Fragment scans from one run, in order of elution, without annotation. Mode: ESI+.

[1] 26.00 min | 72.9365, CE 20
42.136 : 28, 44.117 : 28, 45.032 : 100, 49.165 : 28, 55.420 : 28

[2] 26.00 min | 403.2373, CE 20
47.982 : 11, 119.094 : 11, 132.870 : 11, 203.919 : 11, 231.048 : 11, 234.044 : 11, 260.251 : 11, 275.155 : 11, 331.174 : 11, 351.156 : 11, 399.717 : 11, 403.236 : 100

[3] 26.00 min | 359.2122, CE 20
81.005 : 20, 97.996 : 20, 133.049 : 20, 175.069 : 20, 194.974 : 20, 207.945 : 100, 217.789 : 20, 224.791 : 20, 278.780 : 20, 299.291 : 44, 299.338 : 33, 314.848 : 20, 316.932 : 20, 327.116 : 20, 328.792 : 20, 334.839 : 20

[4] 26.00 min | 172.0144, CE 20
40.973 : 100, 41.226 : 100, 55.942 : 100, 59.380 : 100, 62.769 : 100, 83.032 : 100, 95.391 : 100, 107.306 : 100, 115.693 : 100, 117.339 : 100, 126.726 : 100, 130.595 : 100, 134.697 : 100, 146.674 : 100, 147.207 : 100

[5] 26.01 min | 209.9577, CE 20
80.991 : 100, 101.987 : 18, 118.102 : 18, 130.966 : 67, 150.933 : 73, 166.164 : 18, 170.110 : 18, 177.911 : 96

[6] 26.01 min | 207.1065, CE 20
75.020 : 17, 79.990 : 17, 108.928 : 17, 110.033 : 17, 138.895 : 17, 164.975 : 17, 165.944 : 100, 202.965 : 69

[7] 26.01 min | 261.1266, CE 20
50.975 : 8, 97.884 : 8, 100.136 : 8, 141.079 : 8, 222.251 : 8, 242.010 : 31, 242.942 : 31, 244.203 : 41, 253.756 : 8, 253.771 : 8, 261.125 : 100

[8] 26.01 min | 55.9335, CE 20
43.048 : 10, 55.935 : 100

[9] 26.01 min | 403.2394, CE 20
54.961 : 15, 66.091 : 15, 75.957 : 15, 196.241 : 15, 213.907 : 77, 220.759 : 15, 224.205 : 15, 225.279 : 15, 227.953 : 15, 240.009 : 66, 261.993 : 15, 277.852 : 15, 288.355 : 15, 298.877 : 15, 304.934 : 15, 309.300 : 15, 313.805 : 15, 403.235 : 100

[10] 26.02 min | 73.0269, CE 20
41.548 : 100, 45.473 : 100, 51.929 : 100, 54.932 : 100, 64.588 : 100, 65.241 : 100

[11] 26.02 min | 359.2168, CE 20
40.018 : 16, 59.041 : 16, 77.954 : 16, 82.107 : 16, 110.985 : 16, 134.019 : 16, 155.010 : 61, 155.910 : 16, 159.852 : 46, 234.061 : 16, 262.075 : 16, 315.085 : 16, 322.327 : 16, 359.217 : 100

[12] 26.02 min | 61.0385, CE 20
40.139 : 100, 41.362 : 90, 43.352 : 90, 45.642 : 90, 49.315 : 90, 50.693 : 90

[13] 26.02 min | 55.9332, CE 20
46.452 : 39, 51.050 : 39, 55.934 : 100

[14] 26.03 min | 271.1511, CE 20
41.907 : 14, 43.982 : 14, 49.032 : 14, 70.922 : 14, 103.141 : 14, 103.982 : 14, 144.009 : 100, 151.920 : 72, 152.931 : 69, 156.124 : 14, 219.188 : 14, 238.897 : 14, 255.247 : 72, 262.075 : 14

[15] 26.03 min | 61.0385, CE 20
51.054 : 100, 53.683 : 100

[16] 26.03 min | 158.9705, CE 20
55.933 : 47, 56.941 : 100, 70.956 : 39, 89.037 : 6, 112.860 : 6

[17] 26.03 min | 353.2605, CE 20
43.054 : 73, 57.067 : 100, 61.039 : 71, 82.016 : 16, 90.976 : 77, 99.965 : 16, 119.083 : 66, 149.979 : 16, 167.016 : 16, 223.828 : 16, 250.223 : 16, 292.120 : 16, 305.684 : 16

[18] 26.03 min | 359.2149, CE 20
46.042 : 66, 96.073 : 14, 100.121 : 14, 148.963 : 100, 153.050 : 14, 193.979 : 14, 198.994 : 14, 204.085 : 14, 212.757 : 14, 241.936 : 72, 334.287 : 14, 348.857 : 14, 359.216 : 48

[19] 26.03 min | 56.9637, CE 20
41.838 : 100, 49.872 : 100, 53.674 : 100, 53.782 : 100, 55.006 : 100, 55.368 : 100

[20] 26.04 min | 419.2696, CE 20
43.053 : 66, 48.006 : 7, 66.969 : 7, 82.027 : 7, 109.138 : 7, 151.173 : 7, 158.194 : 7, 241.250 : 7, 244.798 : 7, 262.169 : 7, 271.170 : 7, 312.759 : 7, 324.050 : 7, 365.821 : 14, 384.881 : 7, 389.908 : 7, 410.957 : 7, 419.268 : 100

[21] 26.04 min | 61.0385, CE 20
45.100 : 100, 50.320 : 100, 53.187 : 100, 54.866 : 100

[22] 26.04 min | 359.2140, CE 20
51.040 : 20, 186.909 : 20, 196.166 : 20, 200.253 : 20, 210.799 : 20, 262.951 : 20, 269.869 : 100, 290.149 : 20, 293.153 : 20, 299.282 : 20, 299.821 : 20, 313.110 : 20, 330.659 : 20, 331.351 : 20

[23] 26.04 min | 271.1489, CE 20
45.032 : 87, 61.038 : 71, 81.980 : 14, 138.170 : 14, 150.934 : 100, 152.950 : 73, 226.844 : 14, 235.267 : 14

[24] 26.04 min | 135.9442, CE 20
43.992 : 90, 56.065 : 90, 60.057 : 90, 81.970 : 90, 94.045 : 100, 123.953 : 90, 128.107 : 90

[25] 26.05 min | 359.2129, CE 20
139.146 : 100, 155.863 : 25, 160.874 : 25, 165.145 : 25, 184.113 : 25, 191.179 : 25, 276.768 : 25, 300.344 : 25, 328.701 : 25, 356.246 : 25

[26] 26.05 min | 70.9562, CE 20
43.041 : 100, 49.775 : 11, 51.592 : 11, 55.933 : 52, 56.811 : 11, 61.058 : 11, 66.161 : 11

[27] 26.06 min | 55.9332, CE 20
55.934 : 100

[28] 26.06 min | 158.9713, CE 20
46.042 : 12, 49.959 : 12, 55.933 : 78, 55.939 : 34, 56.941 : 92, 56.964 : 100

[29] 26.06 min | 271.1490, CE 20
45.032 : 48, 58.890 : 10, 141.023 : 10, 168.926 : 35, 180.960 : 55, 201.918 : 100, 213.000 : 38, 254.246 : 44

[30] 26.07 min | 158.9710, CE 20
55.935 : 100, 56.943 : 12, 97.003 : 12, 110.842 : 12, 116.058 : 12, 117.056 : 12, 131.917 : 12, 135.124 : 12

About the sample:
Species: Homo sapiens
Mass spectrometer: Bruker TIMS tof MS
Extract: untreated raw urine
Material: urine
Sample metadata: chromatography: Reversed phase; Bruker Intensity Solo 1.8 C18-2 (2.1 × 100 mm 1.8 μm 90 Å); sample source: Urine; factor: Metabolite peak Area
Data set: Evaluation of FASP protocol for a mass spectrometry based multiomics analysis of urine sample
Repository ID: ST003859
